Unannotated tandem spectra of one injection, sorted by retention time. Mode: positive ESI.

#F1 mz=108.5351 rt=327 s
87.005:100 95.011:67 96.009:60 98.009:77 99.016:37

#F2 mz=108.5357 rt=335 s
77.488:12 87.004:55 96.009:18 98.512:100

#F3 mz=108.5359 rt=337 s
81.034:63 86.027:80 87.001:77 90.949:69 96.007:86 98.013:100

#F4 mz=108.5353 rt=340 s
87.005:100 96.008:48 99.014:48

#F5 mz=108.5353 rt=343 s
87.007:42 90.903:36 96.008:100

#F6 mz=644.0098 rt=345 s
117.089:5 180.043:7 284.995:5 344.864:5 430.957:5 432.927:5 437.992:5 440.126:6 445.827:5 453.231:6 482.847:6 501.313:6 541.943:5 552.805:5 561.478:7 578.801:5 581.964:6 585.251:5 622.050:7 640.781:16 642.214:8 644.015:100

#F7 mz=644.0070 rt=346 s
155.033:8 282.829:11 302.068:8 326.983:7 343.402:9 354.838:7 370.955:8 402.160:9 464.723:7 494.915:7 500.049:8 517.352:7 521.320:9 534.982:7 568.799:11 588.869:7 592.625:9 594.969:7 606.587:8 622.042:8 641.415:9 644.012:100

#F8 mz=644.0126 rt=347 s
247.040:7 269.932:6 312.863:6 337.784:10 430.810:6 475.164:6 479.720:7 486.753:8 493.070:6 498.991:9 499.676:7 501.011:8 511.095:7 530.819:10 550.836:9 561.984:6 600.793:6 602.015:8 602.828:8 620.798:6 641.011:16 644.009:100

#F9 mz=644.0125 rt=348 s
169.090:8 176.888:7 268.888:7 286.992:8 288.340:7 299.173:7 322.855:11 358.935:7 378.915:7 391.058:7 476.009:7 495.996:7 498.707:9 536.714:9 578.087:8 610.375:9 612.961:9 628.680:11 638.007:7 640.636:8 640.991:7 644.010:100

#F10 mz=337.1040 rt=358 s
97.101:6 112.990:7 132.979:7 149.942:9 173.010:7 175.976:6 211.943:8 221.115:8 233.139:8 237.934:9 239.977:9 248.953:6 251.024:4 276.984:9 293.111:7 295.914:5 299.021:10 310.997:7 317.207:9 319.248:5 331.222:11 337.103:100

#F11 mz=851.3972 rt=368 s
184.074:10 351.187:5 365.199:6 433.224:7 437.195:100 438.196:13 440.866:5 455.161:6 461.010:6 520.804:5 543.125:6 589.024:5 596.354:6 626.657:6 731.286:5 790.971:7 807.997:18 848.183:8 848.296:10 848.443:10 848.801:7 849.059:6

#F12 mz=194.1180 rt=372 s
98.984:5 116.964:7 135.031:8 139.066:11 139.094:5 166.963:5 167.075:5 171.123:11 172.976:6 180.866:10 181.201:5 187.963:5 194.116:100

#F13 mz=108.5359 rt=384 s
87.034:56 95.009:67 95.974:100 96.008:67 105.015:79

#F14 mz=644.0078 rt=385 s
155.019:45 215.020:78 219.021:57 269.866:47 279.806:53 302.038:55 338.106:49 347.004:49 354.802:45 366.133:43 373.782:45 392.848:53 418.936:100 434.871:57 436.675:57 473.406:65 540.096:51 562.884:55 601.837:63 625.208:47 640.996:67 641.491:55

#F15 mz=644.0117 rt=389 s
118.086:12 128.072:12 174.124:8 204.865:10 312.074:8 367.918:10 368.013:11 383.198:13 465.797:9 473.967:11 479.929:9 501.025:9 512.711:10 518.545:10 520.803:8 537.678:8 564.866:9 568.897:8 571.624:14 599.002:9 620.652:10 644.017:100

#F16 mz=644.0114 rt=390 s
104.107:9 159.023:5 194.910:8 209.139:6 253.917:6 284.120:7 309.074:6 375.901:10 380.934:9 394.826:6 402.857:8 405.953:10 453.020:5 508.995:6 509.905:6 521.241:5 530.865:5 559.931:6 582.896:6 584.164:6 593.789:6 644.016:100

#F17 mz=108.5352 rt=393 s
87.505:9 97.511:24 98.511:100 99.011:14 105.514:12 108.537:10

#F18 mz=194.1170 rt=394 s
83.021:14 89.062:9 132.988:13 135.028:6 135.043:14 137.105:6 154.033:11 175.912:9 194.118:100

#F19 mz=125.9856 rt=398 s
84.959:100 100.988:15 102.971:8 120.979:22 124.035:18 125.985:11

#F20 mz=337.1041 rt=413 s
83.023:11 113.943:8 182.991:9 191.035:12 228.957:8 247.215:8 256.994:9 266.879:10 271.698:10 298.999:7 305.026:6 309.896:8 312.934:7 315.947:10 335.143:8 335.227:12 337.103:100

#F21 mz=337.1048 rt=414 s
123.115:6 154.945:6 165.057:7 247.994:10 275.014:6 275.986:8 277.219:6 284.849:9 284.895:6 289.031:7 301.166:7 307.155:7 307.922:4 309.270:6 312.930:9 314.899:5 320.980:8 335.239:11 337.103:100

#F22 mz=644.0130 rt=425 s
188.033:10 215.981:7 233.129:8 278.891:12 283.012:9 325.926:9 339.009:10 355.151:11 362.369:12 371.965:10 414.884:10 431.900:9 472.816:9 479.118:10 510.419:11 542.635:10 543.501:11 551.718:8 558.838:9 563.144:8 621.134:8 644.008:100

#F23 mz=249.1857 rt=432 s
138.057:8 149.135:5 185.074:3 191.074:4 193.120:13 203.061:4 219.939:3 224.959:2 226.970:4 227.002:3 249.187:100

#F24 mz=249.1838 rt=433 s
80.945:6 83.020:8 136.104:7 193.046:6 193.123:11 194.125:5 205.107:6 209.035:5 210.064:6 214.914:7 220.126:5 221.009:4 237.035:6 241.034:7 249.187:100

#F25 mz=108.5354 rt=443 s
87.006:100 95.900:31 96.006:80 105.015:89

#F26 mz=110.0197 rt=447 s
82.992:19 86.006:38 87.002:87 96.010:100 99.014:34 99.948:37 110.021:19

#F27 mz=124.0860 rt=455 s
84.960:21 99.941:9 124.085:100

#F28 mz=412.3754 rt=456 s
80.946:5 145.076:4 172.948:5 191.035:4 224.075:7 255.236:16 272.248:5 285.133:4 287.163:4 301.144:4 312.290:19 313.290:12 322.308:4 331.966:7 337.044:4 356.166:6 366.091:5 372.262:5 372.782:4 372.946:6 386.855:4 412.378:100

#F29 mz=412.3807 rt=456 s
87.041:5 135.008:8 137.138:5 190.965:6 255.231:23 256.235:9 259.983:6 273.244:6 277.029:4 312.232:5 312.294:27 317.147:4 321.207:4 332.227:5 332.961:6 340.225:5 341.237:6 358.057:5 371.262:6 381.756:5 388.940:5 412.378:100

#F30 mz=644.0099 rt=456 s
121.110:13 136.915:8 180.076:8 200.142:9 227.089:10 229.201:9 302.310:10 307.097:11 313.113:14 328.959:11 343.886:9 389.397:11 394.935:11 410.863:9 446.177:9 465.534:9 490.130:9 502.904:11 521.958:9 526.185:9 605.554:12 644.013:100

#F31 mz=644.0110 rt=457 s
118.958:6 121.085:8 125.132:7 149.127:6 190.162:6 215.141:9 220.935:6 263.983:6 282.842:6 300.290:8 318.289:9 335.237:6 362.738:6 365.138:7 393.062:6 496.900:6 526.892:6 566.788:6 588.654:6 595.924:9 628.100:8 644.012:100

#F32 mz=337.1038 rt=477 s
80.952:10 109.101:17 130.998:13 221.056:10 222.975:20 234.930:9 276.927:6 309.025:11 314.117:11 335.198:10 337.104:100

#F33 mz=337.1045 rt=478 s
135.116:9 151.012:10 160.959:10 177.966:7 204.931:6 210.935:6 224.027:5 230.192:4 233.029:6 240.903:5 247.022:7 273.905:11 275.222:7 289.919:5 290.835:7 296.142:7 315.932:8 335.200:10 337.103:100

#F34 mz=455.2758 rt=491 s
82.946:4 88.037:3 99.075:4 175.137:3 228.977:4 233.074:3 233.176:3 234.185:3 241.976:7 259.986:7 281.136:3 326.172:4 337.189:3 387.158:3 404.979:3 407.163:3 414.736:4 415.242:11 439.409:5 441.309:4 442.716:4 455.277:100

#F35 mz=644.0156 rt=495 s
81.069:71 191.184:47 229.117:53 250.145:49 288.930:60 319.922:49 329.089:47 378.760:49 398.855:71 409.178:49 414.785:58 427.307:76 433.819:49 441.272:53 499.233:67 500.100:58 505.848:71 541.778:56 580.020:100 605.673:91 622.346:51 625.330:51

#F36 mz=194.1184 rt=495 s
98.973:8 130.014:16 135.044:11 156.947:11 175.100:8 176.029:18 176.217:11 177.085:5 194.119:100

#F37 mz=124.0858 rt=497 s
83.058:8 124.087:100

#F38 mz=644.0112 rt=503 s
84.044:17 132.985:11 214.957:9 230.157:14 252.282:12 290.887:10 328.980:13 367.679:13 377.988:9 379.342:15 386.932:11 387.341:13 387.661:9 447.290:11 448.995:19 461.243:11 523.101:10 543.644:13 543.839:10 576.866:12 602.395:12 644.004:100

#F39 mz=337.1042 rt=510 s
83.084:6 97.064:7 140.004:6 151.097:6 165.165:6 202.997:4 211.011:7 213.884:3 239.834:6 242.988:5 260.957:7 260.985:5 273.846:6 275.986:8 290.886:5 292.137:4 298.987:4 302.129:9 317.138:3 317.284:7 335.153:8 337.104:100

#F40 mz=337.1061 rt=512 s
89.060:5 140.071:6 151.064:7 178.998:6 184.893:5 188.921:8 240.961:4 256.048:5 257.111:9 271.846:7 277.141:5 306.905:6 317.659:8 320.960:5 324.952:8 325.186:6 335.228:6 337.102:100

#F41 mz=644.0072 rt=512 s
80.948:9 110.073:9 240.838:11 337.235:12 341.298:17 341.330:9 379.955:10 406.877:11 411.902:11 417.986:10 441.761:9 459.140:10 477.739:13 482.046:14 498.896:10 538.221:10 538.929:14 586.711:11 588.888:10 624.407:10 641.415:12 644.004:100

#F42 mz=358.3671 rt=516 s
82.943:3 163.114:4 171.103:5 206.881:4 214.872:5 214.947:7 253.165:3 312.885:3 315.286:5 316.227:6 340.359:5 340.877:4 347.249:6 349.015:6 356.298:8 358.367:100

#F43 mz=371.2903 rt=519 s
136.114:16 154.127:9 164.103:9 167.134:14 182.109:17 184.077:10 200.129:100 226.868:11 242.139:51 245.942:10 251.036:9 293.720:9 294.236:12 297.943:9 304.876:14 310.188:9 330.968:10 354.270:11 358.016:24 360.010:11 362.345:10 369.014:10

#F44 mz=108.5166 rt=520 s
87.001:91 95.030:52 96.007:100 97.008:34 104.038:60

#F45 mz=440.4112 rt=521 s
85.102:4 103.091:3 140.920:3 160.943:3 185.014:3 228.002:4 277.165:5 283.266:15 284.266:4 300.302:4 301.177:3 302.292:3 328.996:3 340.319:25 341.323:5 345.239:4 361.316:4 373.989:3 393.839:4 420.811:3 426.790:3 440.411:100

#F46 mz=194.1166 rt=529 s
74.932:11 89.058:14 91.057:10 98.995:8 134.863:6 135.039:7 135.094:12 151.956:6 152.110:7 154.051:8 156.966:12 162.005:8 167.018:7 186.005:8 188.994:8 194.117:100

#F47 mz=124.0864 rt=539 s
98.036:9 102.959:8 109.076:8 114.019:15 124.088:100

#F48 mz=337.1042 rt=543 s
214.839:5 262.902:11 295.828:9 337.104:100

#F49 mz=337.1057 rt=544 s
185.095:6 221.191:6 240.922:6 243.913:4 268.897:6 270.911:4 278.892:12 289.913:7 312.052:6 314.951:8 318.045:5 330.234:8 335.018:6 335.105:7 337.105:100

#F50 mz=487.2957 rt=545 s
81.068:8 98.061:8 168.909:7 181.061:7 263.043:42 264.027:8 299.906:13 319.110:53 375.172:79 376.166:9 381.134:7 417.226:7 420.869:10 431.198:10 431.237:44 432.227:24 433.260:13 455.739:8 455.797:9 462.208:10 464.268:8 487.302:100

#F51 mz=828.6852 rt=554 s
146.984:5 184.074:100 185.077:9 186.077:5 263.893:3 285.144:3 341.302:3 385.270:4 445.359:3 496.142:3 510.276:3 565.553:3 601.050:3 741.455:6 742.494:3 818.156:3 824.508:3 824.646:4 825.962:8 826.663:5 826.911:4 828.683:54

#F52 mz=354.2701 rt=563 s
95.018:41 146.070:13 155.037:13 203.111:19 219.001:22 220.966:16 222.099:21 226.129:9 264.260:11 276.961:11 279.146:17 285.166:20 306.884:22 313.288:12 329.199:22 331.299:54 338.341:24 354.274:100

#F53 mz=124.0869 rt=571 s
79.016:6 107.054:4 124.086:100

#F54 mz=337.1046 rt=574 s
87.040:9 118.068:10 131.931:5 150.059:6 178.045:12 193.089:11 220.916:8 221.107:8 234.970:12 263.248:6 299.161:7 319.280:8 331.222:7 337.102:100

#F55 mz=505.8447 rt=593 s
110.054:7 164.080:8 197.082:8 211.131:9 213.974:7 219.012:13 264.269:11 264.296:11 265.024:7 274.092:9 334.791:6 343.795:9 366.281:6 416.310:8 422.327:8 424.808:7 431.186:7 484.733:7 492.123:7 497.347:8 504.312:13 505.848:100

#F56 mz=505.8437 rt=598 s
79.055:7 124.999:6 177.115:7 190.954:6 191.034:6 203.013:5 234.113:5 237.000:6 264.270:13 282.281:6 304.759:5 343.796:12 344.297:5 352.802:6 415.764:5 415.805:5 420.306:6 423.315:11 429.791:7 448.388:5 504.338:19 505.843:100

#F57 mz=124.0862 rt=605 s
107.066:4 124.085:100

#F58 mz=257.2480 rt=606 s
88.076:14 89.059:8 95.082:7 100.079:8 103.072:7 109.090:11 121.098:8 151.037:8 159.144:10 175.155:9 251.910:8 257.244:100

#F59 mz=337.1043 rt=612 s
83.085:6 93.065:3 192.906:4 221.118:7 231.173:11 237.153:5 267.161:4 296.160:7 308.157:8 318.117:5 331.213:9 335.321:5 337.105:100

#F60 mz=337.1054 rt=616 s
82.943:7 116.921:12 126.127:6 179.075:12 210.101:9 235.208:5 262.149:10 278.116:11 279.074:11 319.266:8 319.289:8 335.296:12 337.106:100

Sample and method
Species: Homo sapiens
Acquired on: maXis
Run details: blank or medium control
Run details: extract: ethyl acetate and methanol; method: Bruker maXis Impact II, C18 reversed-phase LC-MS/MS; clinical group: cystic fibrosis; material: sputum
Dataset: Longitudinal CF Sputum Samples
